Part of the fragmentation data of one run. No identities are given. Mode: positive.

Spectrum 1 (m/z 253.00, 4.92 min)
65.0573(4)
79.8993(4)
98.9843(100)
130.9231(3)
140.8176(3)
161.1948(4)
161.2070(4)
161.8028(3)
174.9921(71)
175.9953(5)
176.9892(66)
201.1872(4)
204.0754(7)
204.1609(28)
204.2456(6)
225.7844(4)

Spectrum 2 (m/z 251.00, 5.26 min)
98.9843(71)
174.9921(100)
204.1601(15)
204.2447(3)

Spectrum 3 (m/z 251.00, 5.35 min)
98.9843(73)
174.9921(100)
204.1631(15)

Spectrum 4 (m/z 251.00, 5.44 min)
98.9842(71)
174.9921(100)
204.1595(17)

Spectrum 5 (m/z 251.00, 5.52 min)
98.9841(73)
116.9947(3)
174.9919(100)
199.0007(3)
204.0733(3)
204.1581(15)

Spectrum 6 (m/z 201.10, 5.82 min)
159.0916(100)
160.0756(39)
183.0916(3)
184.0756(11)

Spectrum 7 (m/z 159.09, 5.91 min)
130.0651(45)
159.0915(100)

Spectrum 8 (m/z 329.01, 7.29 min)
98.9843(13)
174.9921(34)
176.9892(15)
204.1572(7)
251.0000(54)
252.0032(8)
252.9970(100)
273.8184(10)

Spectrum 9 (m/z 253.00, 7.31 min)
57.9677(3)
62.9369(4)
64.9051(3)
66.0302(4)
81.8927(3)
84.8927(3)
92.0309(3)
96.9591(4)
98.9843(100)
101.8914(3)
122.8761(4)
133.1504(4)
174.9921(62)
176.9892(67)
194.1272(4)
204.1604(27)
213.1903(4)
242.9110(3)
248.7943(3)

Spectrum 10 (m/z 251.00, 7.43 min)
98.9843(80)
174.9922(100)
204.1538(16)
204.2384(3)

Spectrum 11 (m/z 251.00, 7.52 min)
98.9843(71)
174.9922(100)
204.0708(5)
204.1554(16)
204.2400(3)

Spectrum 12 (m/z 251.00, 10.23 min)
98.9843(73)
161.1824(4)
174.9921(100)
198.9887(4)
204.0704(3)
204.1558(16)
204.2406(5)

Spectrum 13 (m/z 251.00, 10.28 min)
98.9842(75)
161.1814(3)
174.9921(100)
193.0024(4)
204.1580(19)
204.2431(4)

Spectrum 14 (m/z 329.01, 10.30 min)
98.9843(15)
174.9922(35)
176.9893(13)
204.1546(8)
251.0002(52)
252.0034(8)
252.9971(100)
273.8185(10)

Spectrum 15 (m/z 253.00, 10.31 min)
60.0290(4)
83.8849(4)
98.9843(100)
111.0719(4)
114.0026(4)
145.1759(4)
157.8407(4)
161.1892(4)
174.9922(69)
176.9892(72)
198.9969(5)
204.0700(8)
204.1546(37)
211.0036(4)
212.9737(4)
213.7480(4)
232.1224(4)
237.0369(4)

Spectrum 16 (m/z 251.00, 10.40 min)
98.9843(78)
161.1809(4)
174.9922(100)
198.9881(3)
204.0715(3)
204.1564(18)
204.2406(3)

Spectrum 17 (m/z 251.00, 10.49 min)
98.9844(75)
161.1868(3)
174.9923(100)
193.0023(4)
204.0681(4)
204.1534(18)
204.2387(3)

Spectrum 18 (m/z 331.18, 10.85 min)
141.0909(100)
174.9919(4)
176.9888(7)
204.1543(7)
252.9968(24)
254.9939(12)
273.8176(8)

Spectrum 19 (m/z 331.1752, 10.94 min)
141.0910(100)
174.9921(4)
176.9890(7)
204.1519(6)
252.9969(25)
254.9940(11)
312.0801(12)

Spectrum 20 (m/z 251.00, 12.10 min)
98.9842(85)
174.9921(100)
193.0025(4)
199.0085(4)
200.1142(3)
204.0666(4)
204.1509(19)

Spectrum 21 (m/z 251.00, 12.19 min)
98.9842(78)
161.1928(4)
174.9920(100)
204.1510(20)

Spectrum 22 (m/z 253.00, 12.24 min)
63.0804(4)
67.0885(4)
77.0331(4)
79.0581(5)
82.0554(5)
98.9843(100)
137.0651(5)
138.0310(5)
144.0916(4)
152.0075(5)
161.1949(9)
174.1263(4)
174.9921(68)
176.9890(65)
184.0783(4)
189.0852(4)
199.0068(6)
204.1518(39)
204.2371(8)
224.0459(4)
229.7731(6)

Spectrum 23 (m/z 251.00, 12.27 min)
98.9842(76)
161.1862(4)
174.9920(100)
198.9954(4)
204.0657(4)
204.1498(18)
204.1593(7)

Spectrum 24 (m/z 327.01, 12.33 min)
98.9842(8)
174.9919(33)
204.1501(6)
213.0731(19)
223.0938(4)
250.9997(100)
273.8177(8)

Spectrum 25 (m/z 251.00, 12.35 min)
98.9843(78)
174.9921(100)
198.9861(4)
204.1502(21)
204.2345(4)

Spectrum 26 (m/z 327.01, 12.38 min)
98.9843(9)
174.9922(30)
204.1509(6)
213.0735(13)
251.0002(100)

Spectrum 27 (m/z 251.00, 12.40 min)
98.9843(76)
161.1817(3)
174.9921(100)
180.7773(3)
198.9899(4)
204.0664(4)
204.1504(18)
204.2352(4)

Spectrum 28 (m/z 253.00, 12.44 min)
60.0159(5)
65.9687(4)
71.0571(6)
72.0857(4)
80.9910(4)
87.1110(4)
98.9843(100)
130.1129(5)
133.9584(5)
147.9411(6)
166.8568(4)
174.9922(74)
176.9893(75)
185.2019(5)
198.9903(6)
201.2267(5)
204.0675(6)
204.1409(6)
204.1512(40)
204.2362(7)
209.2235(5)
235.2190(5)
250.2901(5)

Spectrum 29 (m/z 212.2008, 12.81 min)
95.0856(5)
114.0914(4)
121.1012(7)
128.1070(5)
135.1169(3)
139.1117(4)
142.1227(7)
156.1382(9)
177.1635(100)
195.1740(81)
212.2006(49)

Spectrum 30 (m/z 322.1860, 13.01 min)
173.0808(8)
201.1120(4)
219.1225(44)
259.1173(13)
305.1591(100)

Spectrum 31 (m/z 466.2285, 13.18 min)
259.1175(3)
277.1282(4)
345.1542(8)
363.1649(23)
364.1683(4)
431.1912(7)
449.2011(100)
450.2047(14)

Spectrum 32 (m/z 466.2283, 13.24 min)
259.1176(5)
277.1283(5)
345.1543(11)
363.1650(29)
364.1685(6)
431.1913(8)
449.2014(100)
450.2050(18)

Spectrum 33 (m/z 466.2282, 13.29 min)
259.1177(3)
277.1283(4)
345.1544(8)
363.1651(23)
364.1685(4)
431.1914(7)
449.2014(100)
450.2051(13)

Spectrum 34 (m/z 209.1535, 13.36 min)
93.0699(6)
107.0855(7)
121.1012(4)
139.0753(5)
147.1168(6)
149.0963(4)
149.1323(53)
153.0908(9)
163.1478(50)
167.1065(4)
173.1323(13)
191.1426(100)
209.1533(21)

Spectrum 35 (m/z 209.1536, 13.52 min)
93.0699(5)
107.0856(7)
121.1012(3)
125.0597(3)
139.0754(5)
147.1169(5)
149.0963(4)
149.1324(52)
153.0909(9)
163.1478(49)
167.1065(4)
173.1323(13)
191.1426(100)
209.1534(18)

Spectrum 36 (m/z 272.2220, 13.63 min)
149.1323(4)
163.1484(4)
191.1431(8)
204.1527(12)
209.1536(100)
227.1642(34)
239.0121(4)

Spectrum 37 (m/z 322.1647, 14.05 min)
105.0335(5)
178.0860(45)
188.0703(39)
204.1518(4)
206.0808(100)
224.0914(35)
273.8178(4)
304.1539(54)

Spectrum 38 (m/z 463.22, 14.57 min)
155.0703(8)
169.0859(3)
173.0809(4)
191.0915(4)
204.1501(6)
255.1225(6)
259.1174(10)
273.1333(15)
273.8184(8)
277.1281(11)
291.1436(14)
345.1541(5)
359.1697(44)
363.1646(5)
377.1805(100)
445.2063(36)

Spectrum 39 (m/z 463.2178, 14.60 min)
155.0704(10)
169.0861(4)
173.0811(5)
191.0916(6)
204.1511(4)
255.1227(6)
259.1178(12)
273.1334(16)
273.8184(4)
277.1284(12)
291.1440(13)
345.1546(5)
359.1700(49)
363.1652(9)
377.1808(100)
445.2067(38)

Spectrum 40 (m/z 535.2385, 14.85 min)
155.0703(14)
173.0809(3)
191.0914(3)
241.1069(6)
259.1175(16)
277.1280(9)
345.1539(41)
363.1646(30)
431.1906(37)
449.2010(100)
517.2272(36)

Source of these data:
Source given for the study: Bacteria
Mass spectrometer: LTQ Orbitrap
Preparation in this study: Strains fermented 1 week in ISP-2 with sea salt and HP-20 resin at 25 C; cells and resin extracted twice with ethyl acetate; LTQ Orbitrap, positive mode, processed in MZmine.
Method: LTQ Orbitrap positive mode
Material: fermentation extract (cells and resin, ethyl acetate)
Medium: ISP-2 broth with sea salt
Strain: isolate KP124
Title: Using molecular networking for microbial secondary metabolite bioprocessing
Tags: Actinomycetes, Bacillus
